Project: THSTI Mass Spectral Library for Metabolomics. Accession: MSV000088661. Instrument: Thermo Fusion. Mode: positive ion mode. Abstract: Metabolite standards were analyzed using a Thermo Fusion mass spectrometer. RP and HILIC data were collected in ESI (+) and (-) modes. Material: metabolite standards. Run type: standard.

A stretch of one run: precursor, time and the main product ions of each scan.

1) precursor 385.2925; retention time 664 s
strong (>30%): 385.2928
weak (<5%): 332.7013 317.8923 313.2087 221.2725 217.1062 217.0403 180.0249 109.1021 90.9585

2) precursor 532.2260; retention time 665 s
strong (>30%): 358.3089
medium (5-30%): 404.3160 376.3209 360.3262 359.3132 334.2750 319.3018 117.0320 95.0862 90.9774

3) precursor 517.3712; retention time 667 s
strong (>30%): 517.3717
weak (<5%): 468.7458 449.3625 299.2733 231.2790 158.9654 156.1917 90.9772 82.8678 73.0776

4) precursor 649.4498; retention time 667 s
strong (>30%): 649.4507
weak (<5%): 506.6786 384.9892 345.9129 341.7748 222.7987 220.9346 192.1969 161.8621 90.9771

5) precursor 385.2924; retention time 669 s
strong (>30%): 385.2928 217.0385
medium (5-30%): 235.0492 231.0560 203.0236 199.0294 185.0137

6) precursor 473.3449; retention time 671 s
strong (>30%): 473.3455
weak (<5%): 429.9608 385.1078 324.3704 131.8690 90.9773 71.9935 67.0674

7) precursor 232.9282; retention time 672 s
strong (>30%): 84.9599
medium (5-30%): 190.1510 93.0164 74.0594

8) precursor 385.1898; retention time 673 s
strong (>30%): 217.0385
medium (5-30%): 287.9779 254.7198 245.9569 235.0507 203.0235 199.0289 185.0132 128.8773 104.0700

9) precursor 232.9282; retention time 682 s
strong (>30%): 173.5262 173.5166 84.9605
medium (5-30%): 228.7055 188.1171 115.6921 88.1732 67.7936 66.5353 62.8845

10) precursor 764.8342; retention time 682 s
strong (>30%): 288.9221 220.9346
medium (5-30%): 158.9651 90.9774
weak (<5%): 350.8946

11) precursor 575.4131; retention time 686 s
strong (>30%): 575.4138
weak (<5%): 540.4374 385.2065 324.3634 293.1425 181.1811 118.1250 107.0121 90.9770 63.9343

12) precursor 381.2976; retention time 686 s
strong (>30%): 225.9221 171.8377 150.9329 136.8887 90.9772 72.8767

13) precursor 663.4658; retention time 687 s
strong (>30%): 663.4658
medium (5-30%): 90.9774
weak (<5%): 632.7159 540.5418 495.2693 420.0530 406.7377 288.9243 220.9361 71.9760

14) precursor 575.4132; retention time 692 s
strong (>30%): 575.4135
weak (<5%): 446.6997 316.1628 293.0782 285.1631 220.9361 115.0868 101.0055 90.9773 63.9346

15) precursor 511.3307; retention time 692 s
strong (>30%): 343.1794 221.0335 203.0229 185.0126
medium (5-30%): 351.2677 325.1714 299.9720 259.0864 220.9363 90.9774

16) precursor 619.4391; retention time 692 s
strong (>30%): 619.4400
medium (5-30%): 220.9353
weak (<5%): 585.1917 489.0933 440.9644 424.8801 288.9219 90.9770

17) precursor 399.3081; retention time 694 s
strong (>30%): 399.3082
medium (5-30%): 339.2233 321.2104
weak (<5%): 340.2254 235.8933 220.2042 110.9226

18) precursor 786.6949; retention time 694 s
strong (>30%): 449.3606
medium (5-30%): 450.3678
weak (<5%): 309.2057

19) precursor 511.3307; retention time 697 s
strong (>30%): 343.1797 203.0228 185.0140 90.9774
medium (5-30%): 357.1487 325.1720 259.0875 221.0352 220.9357 147.1380

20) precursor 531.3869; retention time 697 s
strong (>30%): 531.3878
medium (5-30%): 90.9773
weak (<5%): 475.4086 385.3593 385.2660 358.7819 294.0517 80.9483

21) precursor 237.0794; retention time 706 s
strong (>30%): 223.0655 84.9604
medium (5-30%): 178.2126 91.0581

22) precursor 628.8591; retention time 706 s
strong (>30%): 288.9243 220.9348
medium (5-30%): 521.3013 385.1022 385.0675 243.1188 193.1801 90.9773 67.0356 57.0365

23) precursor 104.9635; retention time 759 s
strong (>30%): 95.0167 91.0576
medium (5-30%): 99.0709 96.9958 95.0497 93.0374 90.9483 89.0565 81.0010

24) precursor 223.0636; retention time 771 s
strong (>30%): 209.0132 186.8973 139.9193 58.9230

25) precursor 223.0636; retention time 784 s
strong (>30%): 131.9879 91.9563 90.9483 88.0323 79.0831 62.9636

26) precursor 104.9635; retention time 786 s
strong (>30%): 91.0582
medium (5-30%): 96.9960 95.0497 95.0161 93.0373 90.9485 81.0010
weak (<5%): 80.9985

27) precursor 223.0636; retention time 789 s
strong (>30%): 173.5278 173.5179
medium (5-30%): 198.9462 165.0057 134.1914 66.1326 50.6524

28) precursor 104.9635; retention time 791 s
strong (>30%): 91.0582
medium (5-30%): 96.9961 95.0500 95.0167 93.0373 90.9480 90.9454 81.0010

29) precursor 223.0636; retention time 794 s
strong (>30%): 215.0002 209.0129 203.1749 168.8081 118.1477 100.0684 91.9560 82.0856

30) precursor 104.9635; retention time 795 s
strong (>30%): 91.0576
medium (5-30%): 96.9954 95.0498 95.0167 93.0371 90.9480 81.0010

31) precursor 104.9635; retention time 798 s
strong (>30%): 91.0576
medium (5-30%): 96.9954 95.0498 95.0167 93.0375 90.9485 81.0010

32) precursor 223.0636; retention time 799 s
strong (>30%): 220.2624 209.0132 196.2244 149.0122 104.9643 56.0074

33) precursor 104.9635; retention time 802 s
strong (>30%): 91.0576
medium (5-30%): 96.9960 95.0499 95.0162 93.0375 90.9485 81.0010

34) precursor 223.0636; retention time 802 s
strong (>30%): 209.0126 131.9881 108.1301 58.0485

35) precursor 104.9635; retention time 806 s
strong (>30%): 91.0577
medium (5-30%): 96.9960 95.0162 93.0372 90.9486 81.0010
weak (<5%): 103.0551 95.0498

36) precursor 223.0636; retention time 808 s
strong (>30%): 209.0129 169.9342 169.0569 91.9563 75.0663

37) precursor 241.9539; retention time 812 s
strong (>30%): 169.9347
medium (5-30%): 234.2410 226.0005 176.2145

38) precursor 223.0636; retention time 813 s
strong (>30%): 173.5220
medium (5-30%): 158.4673 155.6655 119.9519 118.3345 100.5001 82.9245 75.6161 69.3686 67.4213

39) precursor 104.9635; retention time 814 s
strong (>30%): 91.0582
medium (5-30%): 96.9955 95.0498 95.0167 93.0374 90.9486 81.0010
weak (<5%): 103.0553

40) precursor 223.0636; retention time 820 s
strong (>30%): 210.8216 209.0125 189.9542 131.9876 72.9587

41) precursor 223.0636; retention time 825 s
strong (>30%): 219.8155 209.0127 131.9875 91.9563 64.8942

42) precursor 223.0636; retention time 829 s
strong (>30%): 173.5194 72.5431
medium (5-30%): 104.8419 61.7032 53.0833

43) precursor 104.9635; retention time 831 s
strong (>30%): 91.0582
medium (5-30%): 96.9961 95.0500 95.0166 90.9480 81.0011
weak (<5%): 93.0373

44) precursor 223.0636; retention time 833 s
strong (>30%): 209.0125 92.0723 91.9562 67.0123 56.9447

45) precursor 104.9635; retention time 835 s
strong (>30%): 91.0576
medium (5-30%): 96.9955 95.0496 95.0167 93.0373 90.9485 81.0010

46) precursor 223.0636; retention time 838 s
strong (>30%): 209.0130
medium (5-30%): 142.0174 131.9874 124.1347 61.9798 58.9147

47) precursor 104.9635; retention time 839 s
strong (>30%): 91.0576
medium (5-30%): 96.9954 95.0497 95.0168 93.0373 90.9482 81.0010
